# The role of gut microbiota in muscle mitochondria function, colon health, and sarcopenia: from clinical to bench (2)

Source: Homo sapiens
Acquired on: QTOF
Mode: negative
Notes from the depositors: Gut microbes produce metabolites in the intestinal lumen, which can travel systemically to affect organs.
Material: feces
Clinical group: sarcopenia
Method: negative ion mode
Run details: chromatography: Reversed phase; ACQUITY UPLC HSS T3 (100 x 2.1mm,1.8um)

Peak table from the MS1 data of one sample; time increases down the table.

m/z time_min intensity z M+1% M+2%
59.015 1.14 3.3e2 - - -
374.156 1.15 9.9e2 - - -
147.030 1.15 9.1e2 - - -
357.054 1.15 5.7e2 - - -
110.025 1.15 4.6e2 - - -
341.028 1.15 3.6e2 - - -
203.055 1.15 3.4e2 - - -
230.066 1.15 2.8e2 - - -
80.966 1.16 5.2e2 - - -
273.108 1.16 4.2e2 - - -
206.996 1.16 9.6e2 - - -
352.032 1.16 5.6e2 - - -
241.001 1.16 4.8e2 - - -
259.129 1.18 1.3e3 - - -
415.027 1.18 1.1e3 - - -
161.045 1.18 1.0e3 - - -
201.088 1.18 5.5e2 - - -
288.074 1.18 5.0e2 - - -
245.035 1.19 5.8e2 - - -
123.901 1.19 5.2e2 - - -
212.091 1.19 4.9e2 - - -
222.990 1.19 3.9e2 - - -
303.042 1.19 3.5e2 - - -
285.109 1.19 3.5e2 - - -
220.991 1.20 9.1e2 - - -
157.014 1.20 6.6e2 - - -
404.088 1.20 6.2e2 - - -
250.037 1.20 4.5e2 - - -
215.061 1.20 4.1e2 - - -
184.062 1.21 1.2e3 - - -
175.025 1.21 9.1e2 - - -
412.059 1.21 5.8e2 - - -
175.061 1.21 5.7e2 - - -
113.036 1.21 5.1e2 - - -
174.077 1.21 4.8e2 - - -
274.141 1.21 3.9e2 - - -
292.925 1.21 3.7e2 - - -
291.051 1.21 3.4e2 - - -
116.018 1.21 5.9e2 - - -
241.082 1.23 1.3e3 - - -
164.058 1.24 6.7e2 - - -
240.996 1.24 6.2e2 - - -
981.016 1.24 3.2e2 - - -
175.972 1.24 3.0e2 - - -
119.036 1.24 3.0e2 - - -
285.880 1.25 6.7e2 - - -
206.022 1.25 5.5e2 - - -
265.078 1.25 5.0e2 - - -
296.007 1.25 4.5e2 - - -
221.987 1.25 4.2e2 - - -
219.011 1.25 3.8e2 - - -
251.987 1.25 3.1e2 - - -
147.977 1.25 2.9e2 - - -
99.009 1.26 1.2e3 - - -
279.857 1.26 1.0e3 - - -
243.882 1.26 7.3e2 - - -
120.039 1.26 4.4e2 - - -
241.884 1.26 1.3e3 - - -
277.860 1.26 8.8e2 - - -
316.151 1.26 3.1e2 - - -
393.893 1.26 3.0e2 - - -
215.140 1.27 6.5e2 - - -
254.068 1.28 3.1e2 - - -
223.842 1.28 3.1e2 - - -
330.068 1.29 1.5e3 - - -
263.044 1.29 1.1e3 - - -
391.937 1.29 1.0e3 - - -
535.153 1.29 9.3e2 - - -
365.041 1.29 7.1e2 - - -
305.047 1.29 5.6e2 - - -
210.088 1.29 4.3e2 - - -
352.050 1.29 4.2e2 - - -
429.911 1.29 4.0e2 - - -
287.087 1.29 3.4e2 - - -
303.050 1.30 1.7e3 - - -
351.932 1.30 9.1e2 - - -
389.906 1.30 8.2e2 - - -
393.933 1.30 7.9e2 - - -
387.908 1.30 7.5e2 - - -
409.978 1.30 5.6e2 - - -
427.915 1.30 5.2e2 - - -
353.929 1.30 5.0e2 - - -
265.041 1.30 4.4e2 - - -
108.020 1.30 3.6e2 - - -
202.071 1.31 1.7e3 - - -
387.022 1.31 4.9e2 - - -
283.069 1.31 7.2e2 - - -
290.063 1.31 4.5e2 - - -
380.052 1.31 3.1e2 - - -
345.080 1.32 5.4e2 - - -
150.042 1.32 4.3e2 - - -
232.082 1.32 4.1e2 - - -
255.135 1.33 3.9e2 - - -
189.858 1.33 3.2e2 - - -
147.067 1.34 7.3e2 - - -
201.124 1.34 6.9e2 - - -
327.130 1.34 5.9e2 - - -
121.923 1.34 3.4e2 - - -
142.051 1.34 3.2e2 - - -
201.025 1.34 3.1e2 - - -
